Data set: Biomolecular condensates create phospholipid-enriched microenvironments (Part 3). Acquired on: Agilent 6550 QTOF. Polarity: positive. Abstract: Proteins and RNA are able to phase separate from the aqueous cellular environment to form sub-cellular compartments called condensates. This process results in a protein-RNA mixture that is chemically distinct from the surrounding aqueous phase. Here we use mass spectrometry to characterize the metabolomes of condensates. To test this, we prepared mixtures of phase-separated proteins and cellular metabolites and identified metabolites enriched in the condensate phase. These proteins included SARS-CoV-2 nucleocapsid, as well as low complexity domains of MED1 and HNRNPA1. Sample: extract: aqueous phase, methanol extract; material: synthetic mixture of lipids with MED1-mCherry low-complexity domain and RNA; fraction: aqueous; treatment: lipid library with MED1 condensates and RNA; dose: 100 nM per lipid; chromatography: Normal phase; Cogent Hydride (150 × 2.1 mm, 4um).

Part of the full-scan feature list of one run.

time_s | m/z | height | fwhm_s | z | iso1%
1097 | 322.294 | 2.6e3 | 5 | - | -
1097 | 308.302 | 2.5e3 | 26 | - | -
1097 | 346.172 | 2.5e3 | 27 | - | -
1097 | 207.174 | 2.3e3 | 10 | - | -
1098 | 349.191 | 1.1e4 | 109 | - | -
1098 | 305.172 | 8.0e3 | 85 | - | -
1098 | 292.160 | 5.0e3 | 74 | - | -
1098 | 281.209 | 3.9e3 | 77 | - | -
1098 | 363.251 | 3.6e3 | 55 | - | -
1098 | 305.208 | 3.4e3 | 74 | - | -
1098 | 303.228 | 3.0e3 | 15 | - | -
1098 | 270.174 | 2.2e3 | 34 | - | -
1098 | 308.226 | 2.1e3 | 15 | - | -
1099 | 335.180 | 1.2e4 | 90 | - | -
1099 | 321.240 | 6.4e3 | 82 | - | -
1099 | 359.184 | 6.1e3 | 81 | - | -
1099 | 318.176 | 5.8e3 | 68 | - | -
1099 | 285.240 | 4.7e3 | 32 | - | -
1099 | 273.180 | 4.0e3 | 17 | - | -
1099 | 253.178 | 3.8e3 | 82 | - | -
1099 | 271.201 | 3.7e3 | 10 | - | -
1099 | 208.170 | 3.7e3 | 77 | - | -
1099 | 281.248 | 3.6e3 | 77 | - | -
1099 | 462.362 | 3.1e3 | 31 | - | -
1100 | 119.086 | 9.4e3 | 127 | - | -
1100 | 199.175 | 6.5e3 | 35 | - | -
1100 | 251.127 | 5.4e3 | 94 | - | -
1100 | 260.164 | 3.3e3 | 12 | - | -
1100 | 111.088 | 2.5e3 | 5 | - | -
1101 | 249.145 | 5.5e3 | 92 | - | -
1101 | 354.237 | 3.8e3 | 8 | - | -
1101 | 354.283 | 2.6e3 | 10 | - | -
1101 | 294.951 | 2.5e3 | 52 | - | -
1101 | 266.180 | 2.3e3 | 19 | - | -
1101 | 401.262 | 2.1e3 | 7 | - | -
1102 | 317.172 | 2.3e4 | 98 | - | -
1102 | 277.144 | 1.9e4 | 96 | - | -
1102 | 376.211 | 5.5e3 | 93 | - | -
1102 | 275.169 | 4.0e3 | 8 | - | -
1102 | 292.192 | 3.3e3 | 43 | - | -
